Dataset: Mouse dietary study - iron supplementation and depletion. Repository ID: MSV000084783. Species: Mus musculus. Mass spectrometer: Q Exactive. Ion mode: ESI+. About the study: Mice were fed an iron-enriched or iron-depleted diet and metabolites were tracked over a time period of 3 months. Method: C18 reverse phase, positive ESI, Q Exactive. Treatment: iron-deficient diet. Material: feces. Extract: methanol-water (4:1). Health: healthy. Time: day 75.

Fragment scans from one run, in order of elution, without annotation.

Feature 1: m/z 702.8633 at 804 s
MZ=430.9142|INT=4.2
MZ=362.9265|INT=17.8
MZ=294.9388|INT=6.4
MZ=226.9518|INT=100.0
MZ=158.9643|INT=51.4
MZ=90.9773|INT=40.9

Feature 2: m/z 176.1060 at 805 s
MZ=176.1059|INT=41.2
MZ=153.0898|INT=3.7
MZ=135.0793|INT=100.0
MZ=134.0715|INT=37.7
MZ=108.0687|INT=3.6
MZ=94.0531|INT=11.9
MZ=93.0453|INT=3.8
MZ=82.0532|INT=5.4

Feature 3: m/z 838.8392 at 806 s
MZ=430.9141|INT=19.8
MZ=362.9267|INT=23.4
MZ=294.9385|INT=5.8
MZ=226.9518|INT=100.0
MZ=158.9643|INT=47.4
MZ=90.9773|INT=31.1

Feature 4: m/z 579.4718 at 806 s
MZ=579.4741|INT=100.0
MZ=525.8670|INT=2.7
MZ=317.2453|INT=10.5
MZ=278.9726|INT=2.4
MZ=221.1159|INT=5.4
MZ=164.9208|INT=19.4
MZ=164.1054|INT=2.2
MZ=142.9389|INT=4.7
MZ=109.1020|INT=3.5
MZ=81.0711|INT=2.7

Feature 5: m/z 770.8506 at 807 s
MZ=430.9149|INT=10.1
MZ=362.9265|INT=21.3
MZ=294.9389|INT=5.5
MZ=226.9517|INT=100.0
MZ=158.9642|INT=47.6
MZ=90.9772|INT=32.9

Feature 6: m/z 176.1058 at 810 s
MZ=176.1059|INT=40.7
MZ=153.0898|INT=3.8
MZ=136.0745|INT=3.4
MZ=135.0792|INT=100.0
MZ=134.0715|INT=44.0
MZ=108.0686|INT=4.3
MZ=94.0531|INT=14.7
MZ=93.0453|INT=4.5
MZ=82.0532|INT=6.0

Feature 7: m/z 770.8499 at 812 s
MZ=430.9144|INT=10.4
MZ=362.9267|INT=20.6
MZ=294.9393|INT=5.1
MZ=226.9518|INT=100.0
MZ=158.9643|INT=48.8
MZ=90.9773|INT=33.4

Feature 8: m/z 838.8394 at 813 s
MZ=430.9145|INT=18.6
MZ=362.9268|INT=24.3
MZ=294.9391|INT=5.4
MZ=226.9517|INT=100.0
MZ=158.9643|INT=47.4
MZ=90.9773|INT=31.3

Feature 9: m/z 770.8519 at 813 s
MZ=430.9141|INT=10.4
MZ=362.9265|INT=22.4
MZ=294.9390|INT=6.2
MZ=226.9518|INT=100.0
MZ=158.9643|INT=49.1
MZ=90.9773|INT=33.6

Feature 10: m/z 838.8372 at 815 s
MZ=430.9143|INT=20.9
MZ=362.9265|INT=25.5
MZ=294.9387|INT=5.1
MZ=226.9517|INT=100.0
MZ=158.9643|INT=48.3
MZ=90.9773|INT=31.9

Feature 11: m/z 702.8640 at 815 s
MZ=430.9141|INT=4.5
MZ=362.9265|INT=19.8
MZ=294.9391|INT=5.5
MZ=226.9517|INT=100.0
MZ=158.9643|INT=47.7
MZ=90.9773|INT=33.5

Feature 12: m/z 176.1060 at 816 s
MZ=176.1059|INT=40.6
MZ=153.0898|INT=3.7
MZ=135.0793|INT=100.0
MZ=134.0715|INT=44.4
MZ=108.0687|INT=4.6
MZ=95.0609|INT=3.4
MZ=94.0531|INT=14.5
MZ=93.0453|INT=4.4
MZ=82.0532|INT=6.4

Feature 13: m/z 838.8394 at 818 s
MZ=430.9142|INT=19.0
MZ=362.9263|INT=23.0
MZ=294.9381|INT=5.7
MZ=226.9516|INT=100.0
MZ=158.9643|INT=44.2
MZ=90.9772|INT=28.7

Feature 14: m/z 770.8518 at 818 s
MZ=430.9137|INT=10.3
MZ=362.9264|INT=21.2
MZ=294.9394|INT=5.5
MZ=226.9517|INT=100.0
MZ=158.9643|INT=51.7
MZ=90.9772|INT=36.5

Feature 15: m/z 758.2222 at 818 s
MZ=415.0362|INT=10.2
MZ=359.0286|INT=39.1
MZ=355.0703|INT=13.0
MZ=344.9766|INT=15.4
MZ=299.0619|INT=100.0
MZ=239.0950|INT=24.7
MZ=225.0432|INT=16.3
MZ=167.0557|INT=29.2
MZ=149.0449|INT=16.4
MZ=91.0580|INT=21.2

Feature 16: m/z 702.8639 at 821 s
MZ=430.9125|INT=5.6
MZ=362.9267|INT=21.6
MZ=294.9390|INT=5.7
MZ=226.9518|INT=100.0
MZ=158.9643|INT=58.4
MZ=90.9773|INT=39.9

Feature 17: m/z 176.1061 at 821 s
MZ=176.1060|INT=39.3
MZ=153.0898|INT=3.5
MZ=136.0746|INT=3.4
MZ=135.0793|INT=100.0
MZ=134.0715|INT=48.3
MZ=108.0687|INT=4.5
MZ=95.0610|INT=4.2
MZ=94.0532|INT=16.3
MZ=93.0453|INT=4.8
MZ=82.0533|INT=6.8

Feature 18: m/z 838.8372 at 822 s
MZ=430.9142|INT=18.6
MZ=362.9266|INT=24.6
MZ=294.9384|INT=5.6
MZ=226.9517|INT=100.0
MZ=158.9643|INT=42.4
MZ=90.9773|INT=27.5

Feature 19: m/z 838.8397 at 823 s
MZ=430.9142|INT=20.6
MZ=362.9265|INT=26.1
MZ=294.9387|INT=5.5
MZ=226.9516|INT=100.0
MZ=158.9642|INT=49.0
MZ=90.9773|INT=31.8

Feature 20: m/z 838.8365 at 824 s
MZ=430.9145|INT=18.9
MZ=362.9266|INT=23.6
MZ=294.9388|INT=6.4
MZ=226.9516|INT=100.0
MZ=158.9642|INT=48.1
MZ=90.9772|INT=29.2

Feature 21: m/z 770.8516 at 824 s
MZ=430.9147|INT=9.8
MZ=362.9266|INT=22.8
MZ=294.9391|INT=4.1
MZ=226.9518|INT=100.0
MZ=158.9643|INT=48.0
MZ=90.9773|INT=32.8

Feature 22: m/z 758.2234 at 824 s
MZ=415.0370|INT=14.9
MZ=359.0283|INT=36.5
MZ=355.0692|INT=13.7
MZ=344.9770|INT=15.4
MZ=299.0619|INT=100.0
MZ=239.0948|INT=26.4
MZ=225.0427|INT=17.8
MZ=167.0556|INT=29.4
MZ=149.0451|INT=12.4
MZ=91.0581|INT=27.8

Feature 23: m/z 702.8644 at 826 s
MZ=634.4466|INT=3.9
MZ=430.9136|INT=5.5
MZ=362.9268|INT=20.3
MZ=294.9391|INT=4.7
MZ=226.9518|INT=100.0
MZ=158.9643|INT=46.5
MZ=90.9773|INT=35.4

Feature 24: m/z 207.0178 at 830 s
MZ=184.0018|INT=13.0
MZ=165.9913|INT=8.0
MZ=165.1137|INT=3.7
MZ=156.9909|INT=6.1
MZ=133.9749|INT=26.7
MZ=116.9723|INT=7.3
MZ=115.9645|INT=100.0

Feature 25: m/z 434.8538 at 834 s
MZ=288.9224|INT=31.8
MZ=220.9348|INT=76.2
MZ=90.9773|INT=100.0

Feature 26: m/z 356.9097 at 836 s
MZ=288.9218|INT=30.6
MZ=287.8872|INT=4.0
MZ=220.9347|INT=79.2
MZ=90.9773|INT=100.0

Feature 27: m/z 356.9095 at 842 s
MZ=288.9220|INT=37.2
MZ=287.8847|INT=5.4
MZ=220.9347|INT=80.0
MZ=220.9129|INT=3.2
MZ=90.9772|INT=100.0
